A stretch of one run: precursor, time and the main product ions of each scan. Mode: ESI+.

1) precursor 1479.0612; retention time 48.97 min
{819.808,100|704.762,20|749.715,17|1361.055,17|775.741,14|1177.842,14|776.940,13|438.320,12|789.898,10|1461.663,9|1470.724,8|1386.398,8|750.981,8|887.687,8|1476.089,7|1402.180,7|1460.723,6|727.767,6|566.170,6|705.712,6|1322.050,6|1436.228,6|748.708,6|1445.611,6|1362.315,6|524.850,6|802.832,5|1085.409,5|1421.527,5|836.932,5|600.976,5|872.095,4|1365.765,4|846.231,4|648.516,4|1250.487,4}

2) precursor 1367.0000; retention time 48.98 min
{1273.899,100|1282.499,90|1051.263,90|1157.267,88|1314.573,84|1350.046,78|706.873,70|983.297,70|705.713,66|1243.322,63|1163.747,61|1299.146,58|1291.271,56|664.609,52|1245.136,51|950.568,50|792.849,47|568.804,45|787.271,43|1146.072,41|1286.165,41|1230.254,40|641.627,38|931.792,36|1307.329,36|1166.963,34|495.498,32|1332.162,31|556.590,31|476.447,31|1259.478,30|1107.422,29|1161.022,29|1309.304,28|1240.409,28|832.331,28}

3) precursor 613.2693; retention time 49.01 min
{596.435,100|595.707,25|340.173,17|597.310,2|594.872,2|594.130,2}

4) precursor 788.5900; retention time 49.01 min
{603.750,100|730.799,29|184.149,26|601.829,14|602.828,14|770.865,4|185.182,2|522.600,2}

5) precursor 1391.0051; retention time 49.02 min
{643.727,100|1316.123,92|1082.955,86|624.904,84|427.100,74|842.969,72|1344.119,69|761.780,67|1206.014,66|726.795,64|1219.426,61|1374.586,55|388.184,53|1103.466,51|511.462,50|1320.493,49|551.402,49|979.969,40|1317.924,36|1067.688,34|1004.651,32|503.125,30|853.626,27|315.893,27|604.447,26|1122.497,26|444.519,25|419.840,24|836.575,24|1212.503,24|1087.994,23|481.010,22|691.874,22|449.766,22|898.134,22|1051.858,21}

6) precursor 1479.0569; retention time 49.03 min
{1475.502,100|775.031,41|1250.246,36|732.791,21|704.842,21|1461.554,20|1431.383,19|564.234,18|1168.168,18|980.088,17|1080.961,16|730.762,16|735.923,15|913.924,15|1420.400,14|1445.983,14|671.063,13|1457.562,13|1033.797,11|544.584,11|1312.265,10|749.058,9|1278.164,9|1449.968,9|920.575,9|1046.363,8|1140.280,8|719.068,8|1460.449,8|822.092,8|1249.537,8|907.938,8|596.743,8|727.167,8|1067.018,7|1117.865,7}

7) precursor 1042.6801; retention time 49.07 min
{1024.893,100|538.715,16|951.892,16|862.972,11|537.619,11|1025.891,10|880.836,9|536.752,7|556.735,4|1026.618,3|700.901,3|994.037,3|1010.653,3|862.301,3|821.692,3|858.833,3|861.031,2|895.770,2|685.591,2|923.158,2|704.986,2}

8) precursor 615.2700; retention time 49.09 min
{598.446,100|597.810,36|342.134,13|596.416,7|340.242,5|597.075,5|341.191,4|559.507,2}

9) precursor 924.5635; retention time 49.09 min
{283.263,100|309.279,62|284.265,21|227.200,16|310.284,14|133.086,13|95.085,11|171.138,9|113.859,8|464.026,7|372.144,7|740.891,7|339.366,6|469.114,6|921.207,6|226.115,5}

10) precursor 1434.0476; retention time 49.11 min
{730.795,100|704.766,98|718.793,16|744.789,16|1375.308,5|887.896,5|730.097,5|914.006,5|731.835,4|705.789,3}

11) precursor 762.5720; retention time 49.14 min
{577.672,100|704.705,61|184.184,20|576.692,18|621.786,10|575.724,9|744.692,6|745.782,4|505.402,2|281.067,2}

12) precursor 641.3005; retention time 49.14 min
{623.799,100|585.683,82|596.674,56|622.835,46|624.694,26|538.676,17|571.640,16|542.607,16|557.759,14|584.731,12|546.867,11|552.798,10|588.108,10|298.328,10|271.224,10|583.568,9|513.628,9|595.505,9|529.630,9|454.691,9|367.980,9|524.855,8|597.719,7|440.810,7|572.792,7|541.348,7|567.851,7|539.779,6|556.697,6|511.688,6|578.726,6|499.926,6|561.234,6|479.032,5|521.542,5|581.880,5}

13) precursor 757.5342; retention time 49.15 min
{184.073,100|185.077,23|339.289,19|155.010,13|186.078,12|265.253,4|124.999,3|207.998,2}

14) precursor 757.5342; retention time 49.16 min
{739.796,100|419.403,22|184.147,18|503.303,8|683.756,8|281.187,6|616.816,6|698.702,6|600.745,5|712.799,3|665.813,3|185.216,3|599.790,3|722.774,3|186.153,3|721.746,3|670.649,2|429.339,2|580.810,2|682.996,2|460.659,2|715.321,2|701.799,2}

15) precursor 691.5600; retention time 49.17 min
{184.073,100|185.077,26|186.077,12}

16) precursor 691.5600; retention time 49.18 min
{184.150,100|185.146,32|673.762,17|186.118,12|672.900,5}

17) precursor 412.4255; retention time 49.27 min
{352.404,100|366.711,70|383.802,56|313.358,47|367.435,40|283.704,37|357.765,32|99.100,32|353.762,30|396.220,29|324.295,25|378.807,25|393.650,23|386.368,22|321.101,20}

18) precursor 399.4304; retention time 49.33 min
{299.366,100|355.235,55|255.257,21|300.297,5|357.396,3|129.109,3|367.693,2|227.953,2|255.997,2|97.001,2|323.203,2}

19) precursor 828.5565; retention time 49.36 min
{810.860,100|768.766,31|574.591,25|643.782,23|687.831,22|794.968,21|184.117,19|573.738,15|472.398,13|811.841,13|476.513,13|743.854,8|730.829,7|754.740,7|686.902,7|785.675,6|770.627,6|792.869,6|634.895,6|753.498,5|709.712,4|601.753,4|354.257,4|694.219,4|508.664,4|793.770,4|560.773,4|398.491,4|523.607,3|517.155,3|575.826,3|547.441,3|771.692,3|701.842,3|713.785,3|641.833,3}

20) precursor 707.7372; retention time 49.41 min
{184.181,100|690.830,91|597.659,65|551.769,48|663.777,23|186.137,17|652.686,16|185.203,14|550.759,12|567.852,12|549.677,11|650.854,9|691.766,9|663.050,8|649.420,7|673.622,6|523.823,6|585.878,4|479.525,4|357.222,4|645.646,4|482.544,4|548.690,4|653.583,4|547.608,3|676.897,3|565.278,3|503.722,3|575.781,3|666.736,3|665.848,2|574.789,2}

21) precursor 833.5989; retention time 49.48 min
{283.060,100|495.417,27|551.688,25|815.872,21|573.668,13|648.768,10|355.150,5|646.715,4|815.001,4|591.832,4|577.338,4|356.152,4|595.393,3|281.280,3|357.132,3|503.338,3|184.097,3|674.668,2|759.704,2|775.656,2|719.762,2|569.393,2}

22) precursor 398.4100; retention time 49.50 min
{380.388,100|370.404,89|106.920,23|320.200,22|349.884,20|202.018,20|311.298,19|91.125,18|191.136,18|257.825,17|141.911,16}

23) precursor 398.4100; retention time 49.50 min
{199.243,100|362.375,59|108.880,50|341.262,50|288.873,46|368.839,41|382.368,38|367.663,26|189.214,25|231.274,24|259.286,21|366.658,21|68.945,18|123.141,18|301.345,17}

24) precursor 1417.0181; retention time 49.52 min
{911.586,100|731.949,100|880.615,96|755.713,88|737.997,88|730.914,65|794.963,53|974.713,48|1091.281,46|1313.278,46|691.969,44|799.767,43|1295.489,41|1108.601,41|430.426,39|1400.323,38|1002.822,37|1276.750,35|1399.319,34|459.990,32|404.826,30|343.339,29|873.841,26|1411.498,26|591.027,25|589.866,25|1142.662,25|843.516,25|672.448,24|536.795,24|406.655,23|1320.133,23|1153.264,23|634.863,22|1030.033,22|1387.823,21}

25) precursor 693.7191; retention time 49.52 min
{184.073,100|185.077,28|481.213,15|537.276,13|186.077,11|354.374,8|425.151,7|125.000,5|355.376,5|146.982,3|589.680,2}

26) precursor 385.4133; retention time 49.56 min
{341.392,100|366.665,42|175.211,37|293.286,33|123.135,31|101.123,29|227.250,27|350.362,27|176.135,21|241.236,20|215.275,17|269.214,17|355.710,16|311.272,14|187.206,14|283.108,13|267.279,13|133.123,13|281.321,12|356.394,12|312.376,11|327.694,11|197.213,11|161.952,10|242.270,9|253.240,8|71.070,8|191.198,8|353.428,8|203.259,7|185.159,7}

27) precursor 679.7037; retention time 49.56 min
{184.073,100|341.360,83|340.357,77|185.076,27|186.077,17|199.841,3|426.250,3|620.395,3|256.066,2|105.871,2|451.304,2|606.712,2|627.087,2|282.059,2}

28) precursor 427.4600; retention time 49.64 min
{315.318,100|269.264,65|185.233,45|409.499,38|297.222,28|203.228,18|129.142,15|287.331,13|367.434,7|381.668,7|371.433,6|397.664,6|111.085,5|356.650,3|149.135,3|287.959,2|316.322,2|392.697,2}

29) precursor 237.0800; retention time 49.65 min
{195.036,100|116.968,50|237.083,13|134.978,8}

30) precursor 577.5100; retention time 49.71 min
{265.317,100|321.400,38|239.257,37|266.316,34|237.286,25|238.270,20|502.658,20|559.663,19|135.173,13|149.139,8|521.625,7|558.686,7|165.193,6|163.173,6|219.275,6|123.120,6|520.682,5|121.140,5|136.161,3|295.343,3|210.192,3|541.783,3|517.731,3|133.150,3|314.391,3}

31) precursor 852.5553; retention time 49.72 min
{834.807,100|184.215,44|792.914,34|793.940,22|737.798,18|835.801,18|306.167,17|711.576,15|807.700,14|632.835,13|605.662,11|623.211,11|775.684,10|722.773,10|803.215,10|564.640,9|749.896,9|750.819,9|598.617,8|759.492,8|522.568,8|743.865,7|761.498,7|667.823,7|808.858,7|583.827,7|196.121,7|765.856,7|789.431,7|766.695,7|601.917,7|575.845,6|542.790,6|774.200,6|738.732,6|844.151,6}

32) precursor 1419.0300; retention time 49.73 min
{730.818,100|914.010,88|689.883,85|687.947,37|1262.156,34|1375.377,28|731.708,26|1323.171,23|1144.130,19|1291.492,18|1324.832,16|1338.141,15|727.704,13|1400.635,13|697.890,13|756.365,12|925.041,12|780.815,12|1080.034,12|681.579,11|1301.632,10|671.368,10|644.560,10|1207.461,10|616.516,10|732.612,9|650.674,9|477.027,9|323.233,8|1223.490,8|911.832,8|495.126,7|973.027,7|726.956,7|1188.226,7|595.795,7}

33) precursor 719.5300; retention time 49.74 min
{184.146,100|701.821,22|660.715,2}

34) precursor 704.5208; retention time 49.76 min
{184.114,100|575.713,15|687.824,5|687.011,2}

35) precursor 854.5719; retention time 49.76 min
{836.875,100|837.904,50|669.889,28|663.469,19|599.733,17|794.324,17|836.118,17|714.079,16|781.091,13|184.218,12|797.030,12|782.425,11|719.680,11|820.895,11|811.988,11|766.109,10|819.087,10|607.688,10|465.759,10|805.781,10|681.790,10|468.714,10|774.102,10|779.047,9|658.770,9|542.011,9|786.695,9|838.746,9|680.641,9|598.749,8|449.326,8|823.148,8|422.653,8|420.684,7|672.602,7|476.502,7}

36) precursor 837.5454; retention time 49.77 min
{752.844,100|652.721,65|778.911,29|819.842,27|577.800,23|828.677,15|183.947,13|654.818,10|706.673,9|555.603,9|725.675,9|581.719,9|707.756,9|805.910,9|777.925,8|820.675,8|722.679,8|801.951,7|582.452,7|499.064,7|761.721,7|505.613,6|524.733,6|799.927,6|481.512,6|475.719,5|355.433,5|339.686,5|401.187,5|804.814,5|576.817,5|696.891,5|463.714,5|663.736,5|553.570,5|620.869,4}

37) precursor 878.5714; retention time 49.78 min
{860.965,100|820.940,51|637.423,44|679.740,40|812.792,38|861.908,37|862.994,36|856.400,35|846.832,34|792.374,34|836.636,28|867.567,27|741.815,27|720.487,26|785.217,25|695.682,24|834.870,24|818.688,21|763.740,20|618.737,20|724.368,19|471.430,19|819.768,18|843.067,18|786.046,18|550.716,18|848.151,18|671.893,17|798.123,17|244.225,16|184.155,16|665.847,16|737.919,16|789.786,15|694.135,15|283.316,15}

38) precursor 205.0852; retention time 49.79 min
{149.144,100|104.128,25|163.933,11|134.167,10|118.977,7}

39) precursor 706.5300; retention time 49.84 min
{184.179,100|185.135,21|549.725,10|186.110,5}

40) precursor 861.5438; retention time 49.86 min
{283.019,100|184.073,72|284.022,34|285.023,23|579.525,22|578.520,6|577.523,5|131.154,4|265.007,3|667.858,2|622.478,2|696.236,2|106.920,2|725.439,2|516.390,2|409.321,2}

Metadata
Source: Homo sapiens
Instrument: LTQ Orbitrap Velos
Treatment: mock infection
Material: primary human airway epithelial cells
Time: 0 h
Method: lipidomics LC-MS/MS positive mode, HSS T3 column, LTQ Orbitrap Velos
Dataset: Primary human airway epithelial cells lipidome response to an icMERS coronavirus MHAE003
